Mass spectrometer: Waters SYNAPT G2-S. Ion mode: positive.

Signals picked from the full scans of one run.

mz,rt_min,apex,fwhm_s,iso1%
171.146,2.25,2.1e2,7,-
279.866,2.25,2.1e2,2,-
172.129,2.25,1.5e2,4,-
209.978,2.25,1.3e2,12,-
236.935,2.25,1.2e2,2,-
229.136,2.25,1.1e2,3,-
174.143,2.26,2.4e2,3,-
136.926,2.26,1.8e2,9,-
187.123,2.26,1.4e2,6,-
312.327,2.26,1.3e2,8,-
219.894,2.26,1.1e2,4,-
88.975,2.26,1.0e2,4,-
179.059,2.26,9.1e1,6,-
194.114,2.27,2.7e2,8,-
100.950,2.28,2.8e2,5,-
158.969,2.28,1.2e2,6,-
181.102,2.28,1.3e2,5,-
281.101,2.28,1.1e2,4,-
191.915,2.28,1.1e2,4,-
161.090,2.29,1.0e2,2,-
149.018,2.29,2.0e2,4,-
162.934,2.29,1.2e2,4,-
179.102,2.29,9.1e1,4,-
96.965,2.30,1.6e2,9,-
131.944,2.30,1.5e2,5,-
296.911,2.30,1.1e2,2,-
116.022,2.30,9.2e1,3,-
152.975,2.30,8.6e1,4,-
268.912,2.30,2.9e2,9,-
105.027,2.30,1.4e2,8,-
138.959,2.30,9.5e1,8,-
143.954,2.31,1.9e2,7,-
258.886,2.31,1.7e2,10,-
246.861,2.32,2.8e2,5,-
125.982,2.32,2.4e2,5,-
181.929,2.32,2.2e2,4,-
142.958,2.32,2.2e2,4,-
241.884,2.32,1.5e2,6,-
229.140,2.32,1.1e2,9,-
140.993,2.32,1.1e2,5,-
209.925,2.32,2.9e2,10,-
413.274,2.32,2.0e2,5,-
138.967,2.32,1.5e2,6,-
114.965,2.32,1.4e2,8,-
199.146,2.32,1.2e2,8,-
120.004,2.32,1.0e2,5,-
301.077,2.35,4.3e2,5,-
154.977,2.35,2.3e2,5,-
163.034,2.35,1.8e2,6,-
140.955,2.35,1.4e2,10,-
213.886,2.35,9.1e1,5,-
194.951,2.37,2.8e2,5,-
219.054,2.37,1.1e2,13,-
293.113,2.37,1.1e2,6,-
355.072,2.37,9.2e1,7,-
136.916,2.37,2.0e2,8,-
429.248,2.37,1.4e2,7,-
156.956,2.37,1.1e2,7,-
311.201,2.37,9.7e1,6,-
317.049,2.37,9.4e1,3,-
114.977,2.38,1.4e2,3,-
150.910,2.40,1.1e2,4,-
139.982,2.40,3.9e2,22,-
134.938,2.40,2.1e2,6,-
116.926,2.40,1.2e2,3,-
114.959,2.41,2.1e2,2,-
111.085,2.41,1.2e2,10,-
177.945,2.41,1.1e2,4,-
140.994,2.41,2.3e2,2,-
78.979,2.41,1.2e2,3,-
204.114,2.42,2.3e2,2,-
92.994,2.42,1.8e2,2,-
219.937,2.42,1.7e2,3,-
176.978,2.42,1.4e2,3,-
130.003,2.42,1.4e2,4,-
218.866,2.42,1.0e2,4,-
270.913,2.42,9.0e1,4,-
139.956,2.43,1.4e2,8,-
102.007,2.43,2.9e2,4,-
193.925,2.43,2.3e2,2,-
131.924,2.43,2.1e2,7,-
181.105,2.43,1.4e2,4,-
182.186,2.43,1.1e2,4,-
141.930,2.43,9.6e1,3,-
173.074,2.43,2.9e2,3,-
219.933,2.43,1.5e2,9,-
142.958,2.44,1.6e2,4,-
192.157,2.44,3.4e2,5,-
100.926,2.44,2.3e2,4,-
131.077,2.44,1.0e2,4,-
140.960,2.46,3.4e2,3,-
284.238,2.46,1.7e2,3,-
112.966,2.46,1.6e2,4,-
172.129,2.46,1.2e2,5,-
184.989,2.46,2.5e2,4,-
192.946,2.46,2.1e2,5,-
268.912,2.46,2.0e2,4,-
187.125,2.47,1.2e2,4,-
262.859,2.47,1.0e2,3,-
143.954,2.47,9.2e1,2,-
78.978,2.47,2.0e2,1,-
190.928,2.47,1.2e2,2,-
101.958,2.47,8.8e1,3,-
125.980,2.48,1.9e2,2,-
120.006,2.48,1.7e2,1,-
184.881,2.48,1.3e2,8,-
111.962,2.49,2.5e2,3,-
170.092,2.49,1.7e2,2,-
170.113,2.49,1.1e2,2,-
105.027,2.50,1.6e2,5,-
162.933,2.50,1.5e2,4,-
124.951,2.50,1.3e2,4,-
212.971,2.50,1.2e2,2,-
270.919,2.50,9.4e1,4,-
218.928,2.50,8.9e1,2,-
194.002,2.51,1.7e2,2,-
307.862,2.51,9.1e1,5,-
194.118,2.52,1.4e2,5,-
247.891,2.52,8.9e1,4,-
100.950,2.52,2.6e2,16,-
151.917,2.52,1.9e2,5,-
126.981,2.52,1.7e2,8,-
158.968,2.52,1.3e2,5,-
182.024,2.52,1.3e2,6,-
126.965,2.53,2.3e2,6,-
223.905,2.53,1.4e2,2,-
130.002,2.53,2.0e2,6,-
92.960,2.53,1.4e2,8,-
86.011,2.53,1.2e2,10,-
163.033,2.53,1.1e2,6,-
138.984,2.53,1.0e2,5,-
173.927,2.53,1.4e2,5,-
413.274,2.53,1.3e2,4,-
168.009,2.53,1.3e2,4,-
140.953,2.53,1.1e2,4,-
214.138,2.57,2.2e2,4,-
429.249,2.57,1.6e2,9,-
229.142,2.57,1.2e2,3,-
172.973,2.57,1.1e2,5,-
222.957,2.57,1.0e2,9,-
192.937,2.58,2.0e2,4,-
181.103,2.58,1.5e2,5,-
179.060,2.58,1.0e2,6,-
140.960,2.58,2.7e2,9,-
141.978,2.58,2.5e2,10,-
268.908,2.58,2.4e2,6,-
131.076,2.58,1.2e2,9,-
172.131,2.58,9.8e1,7,-
296.846,2.58,8.7e1,2,-
173.075,2.59,2.6e2,7,-
90.969,2.59,1.2e2,2,-
122.054,2.60,1.6e2,6,-
192.155,2.60,3.5e2,4,-
184.881,2.60,1.4e2,2,-
171.144,2.61,2.7e2,17,-
114.960,2.61,2.7e2,3,-
184.990,2.61,2.4e2,5,-
154.979,2.61,2.1e2,8,-
156.036,2.61,2.0e2,3,-
312.326,2.61,1.4e2,3,-
190.941,2.61,1.2e2,2,-
101.944,2.61,9.2e1,5,-
190.930,2.61,1.9e2,11,-
367.268,2.61,1.0e2,7,-
269.914,2.61,8.8e1,3,-
118.079,2.62,1.3e2,4,-
213.885,2.63,1.3e2,3,-
156.039,2.65,2.5e2,8,-
230.888,2.65,2.3e2,3,-
142.960,2.65,2.1e2,5,-
161.091,2.65,1.6e2,12,-
143.954,2.65,1.4e2,9,-
114.955,2.65,1.3e2,4,-
201.885,2.65,1.2e2,3,-
284.238,2.65,1.9e2,4,-
429.247,2.65,1.6e2,4,-
138.957,2.65,1.3e2,5,-
104.002,2.66,2.1e2,6,-
194.949,2.66,9.4e1,5,-
131.079,2.66,9.2e1,4,-
98.968,2.66,2.2e2,2,-
170.976,2.66,1.5e2,2,-
177.944,2.66,1.4e2,6,-
120.005,2.66,9.3e1,4,-
214.914,2.67,3.7e2,11,-
140.063,2.67,1.0e2,3,-
166.955,2.67,2.0e2,11,-
130.003,2.67,1.3e2,6,-
116.023,2.67,1.3e2,5,-
312.331,2.67,1.0e2,3,-
218.928,2.67,9.7e1,3,-
170.986,2.67,9.5e1,1,-
139.984,2.68,3.6e2,3,-
154.976,2.68,3.0e2,8,-
176.982,2.68,1.0e2,3,-
184.989,2.68,2.8e2,2,-
272.878,2.68,1.1e2,3,-
258.887,2.68,8.9e1,2,-
173.074,2.69,2.6e2,3,-
174.145,2.69,2.0e2,3,-
